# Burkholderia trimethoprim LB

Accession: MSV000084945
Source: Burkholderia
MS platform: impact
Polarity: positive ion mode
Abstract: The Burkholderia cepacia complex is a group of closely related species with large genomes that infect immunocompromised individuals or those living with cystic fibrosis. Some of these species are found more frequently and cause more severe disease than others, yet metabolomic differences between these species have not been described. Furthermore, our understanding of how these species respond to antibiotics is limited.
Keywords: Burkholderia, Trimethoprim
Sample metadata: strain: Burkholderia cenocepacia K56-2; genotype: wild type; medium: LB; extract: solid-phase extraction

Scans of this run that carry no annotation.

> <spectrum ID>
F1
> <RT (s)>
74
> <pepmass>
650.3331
229.155; 8,
291.145; 100,
292.148; 15,
360.195; 14,
361.198; 3

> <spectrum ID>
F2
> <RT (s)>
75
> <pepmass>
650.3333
229.155; 8,
291.145; 100,
292.148; 16,
360.194; 15,
361.197; 3

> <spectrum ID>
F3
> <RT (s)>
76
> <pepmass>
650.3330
229.155; 8,
291.145; 100,
292.148; 14,
360.195; 16,
361.198; 3

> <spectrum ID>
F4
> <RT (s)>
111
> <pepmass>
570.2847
104.053; 30,
244.165; 35,
245.148; 5,
261.123; 38,
262.127; 5,
310.167; 100,
310.669; 35,
311.169; 11,
391.234; 5,
488.287; 13

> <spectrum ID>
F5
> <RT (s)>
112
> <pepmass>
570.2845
104.053; 32,
244.166; 33,
245.168; 6,
261.123; 38,
262.127; 6,
310.167; 100,
310.669; 34,
311.169; 11,
391.234; 5,
488.287; 13

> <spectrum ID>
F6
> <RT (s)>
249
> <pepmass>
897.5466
183.149; 9,
197.129; 16,
211.144; 32,
229.155; 18,
324.228; 18,
326.208; 13,
360.192; 21,
439.291; 100,
440.295; 24,
459.260; 33

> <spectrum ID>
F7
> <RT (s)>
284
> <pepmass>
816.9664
70.065; 9,
212.103; 60,
229.155; 100,
230.158; 10,
440.251; 79,
441.253; 19,
491.233; 10,
530.299; 11,
668.361; 86,
669.364; 31

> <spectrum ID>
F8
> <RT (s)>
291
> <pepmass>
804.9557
127.087; 5,
155.081; 15,
229.155; 100,
230.158; 11,
302.150; 9,
376.224; 7,
527.283; 7,
530.297; 89,
531.300; 29,
532.302; 5

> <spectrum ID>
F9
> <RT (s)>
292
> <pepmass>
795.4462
127.086; 3,
155.082; 11,
229.155; 100,
230.158; 12,
302.150; 9,
376.224; 7,
399.203; 3,
530.297; 71,
531.301; 22,
532.304; 4

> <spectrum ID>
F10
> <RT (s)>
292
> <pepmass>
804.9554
155.082; 13,
229.154; 100,
230.158; 12,
302.150; 8,
308.196; 4,
376.223; 6,
527.281; 5,
530.297; 79,
531.300; 22,
532.304; 6

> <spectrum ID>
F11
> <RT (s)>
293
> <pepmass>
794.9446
70.065; 3,
127.087; 4,
155.081; 12,
229.155; 100,
230.158; 12,
302.150; 10,
376.224; 7,
530.297; 65,
531.300; 20,
532.304; 4

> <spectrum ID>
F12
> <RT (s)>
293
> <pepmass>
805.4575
155.082; 14,
229.154; 100,
230.158; 13,
302.150; 9,
308.197; 5,
376.224; 8,
527.282; 7,
530.297; 84,
531.300; 26,
532.302; 5

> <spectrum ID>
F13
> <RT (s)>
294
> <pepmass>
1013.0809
229.155; 76,
230.158; 10,
302.150; 9,
376.223; 8,
530.297; 100,
531.301; 30,
532.303; 6,
965.565; 64,
966.568; 33,
967.571; 10

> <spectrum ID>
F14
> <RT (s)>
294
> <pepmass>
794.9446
127.087; 4,
155.081; 12,
229.155; 100,
230.158; 13,
302.150; 10,
376.224; 7,
399.203; 3,
530.297; 70,
531.301; 21,
532.303; 4

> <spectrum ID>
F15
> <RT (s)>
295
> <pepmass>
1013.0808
229.155; 75,
230.158; 9,
302.150; 9,
376.223; 8,
530.297; 100,
531.301; 29,
532.303; 6,
965.566; 60,
966.571; 32,
967.573; 10

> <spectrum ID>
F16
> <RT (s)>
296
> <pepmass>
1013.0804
229.155; 74,
230.158; 9,
302.150; 10,
376.223; 8,
530.297; 100,
531.301; 29,
532.304; 6,
965.566; 59,
966.569; 34,
967.572; 11

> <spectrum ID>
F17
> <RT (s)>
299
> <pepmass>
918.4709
155.082; 9,
229.155; 100,
230.158; 12,
302.150; 11,
376.223; 7,
399.204; 3,
530.297; 85,
531.300; 25,
532.303; 5,
918.466; 4

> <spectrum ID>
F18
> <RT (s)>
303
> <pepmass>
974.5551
155.081; 7,
229.155; 72,
230.158; 9,
302.150; 9,
376.224; 7,
399.202; 3,
530.296; 100,
531.300; 31,
532.303; 5,
852.480; 3

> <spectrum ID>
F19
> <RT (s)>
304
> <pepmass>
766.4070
155.082; 18,
229.155; 100,
230.158; 12,
302.150; 9,
337.223; 8,
365.219; 10,
530.297; 95,
531.300; 27,
594.324; 9,
766.415; 7

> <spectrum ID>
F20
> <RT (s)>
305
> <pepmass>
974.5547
155.082; 7,
229.155; 76,
230.159; 9,
302.149; 8,
376.224; 6,
399.203; 3,
530.297; 100,
531.300; 31,
532.303; 6,
852.482; 3

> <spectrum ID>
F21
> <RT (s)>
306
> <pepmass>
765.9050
155.081; 16,
229.155; 100,
230.158; 13,
302.150; 9,
337.223; 7,
365.219; 10,
376.223; 7,
530.297; 94,
531.300; 29,
594.325; 9

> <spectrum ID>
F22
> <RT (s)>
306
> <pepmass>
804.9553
155.081; 13,
229.154; 93,
230.158; 12,
302.150; 10,
308.198; 4,
376.223; 7,
530.297; 100,
531.300; 31,
532.304; 5,
638.351; 4

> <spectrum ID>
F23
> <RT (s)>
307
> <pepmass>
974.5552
155.082; 6,
229.155; 70,
230.158; 8,
302.150; 8,
376.223; 6,
399.205; 2,
530.297; 100,
531.300; 30,
532.302; 6,
852.483; 4

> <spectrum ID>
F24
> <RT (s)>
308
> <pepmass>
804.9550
127.086; 4,
155.081; 12,
229.154; 96,
230.158; 11,
302.150; 10,
308.197; 4,
376.223; 7,
530.297; 100,
531.301; 29,
532.303; 5

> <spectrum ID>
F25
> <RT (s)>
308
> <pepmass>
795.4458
127.087; 4,
155.082; 12,
229.155; 100,
230.158; 13,
302.150; 10,
376.224; 7,
399.202; 3,
530.297; 64,
531.301; 18,
532.303; 4

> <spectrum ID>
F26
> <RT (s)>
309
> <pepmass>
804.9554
155.082; 13,
229.155; 99,
230.158; 11,
302.150; 9,
308.196; 5,
376.223; 7,
530.297; 100,
531.300; 30,
532.303; 6,
638.350; 4

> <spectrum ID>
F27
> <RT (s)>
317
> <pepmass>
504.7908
70.065; 23,
101.071; 4,
213.087; 9,
226.118; 15,
229.155; 4,
230.113; 100,
231.116; 13,
339.203; 6,
468.245; 5,
504.790; 5

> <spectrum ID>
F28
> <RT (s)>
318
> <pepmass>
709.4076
70.065; 15,
215.139; 100,
216.141; 11,
229.155; 19,
316.187; 12,
453.246; 14,
530.297; 12,
566.330; 35,
567.335; 10,
709.406; 35

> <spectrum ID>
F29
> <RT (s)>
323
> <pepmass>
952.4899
212.103; 18,
229.155; 37,
350.136; 9,
365.219; 8,
440.251; 95,
441.253; 21,
594.325; 14,
902.462; 100,
903.465; 54,
904.466; 17

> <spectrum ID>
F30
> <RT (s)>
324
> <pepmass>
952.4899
212.103; 20,
229.154; 39,
350.135; 12,
435.225; 8,
440.250; 95,
441.253; 22,
594.324; 14,
902.460; 100,
903.464; 51,
904.465; 16
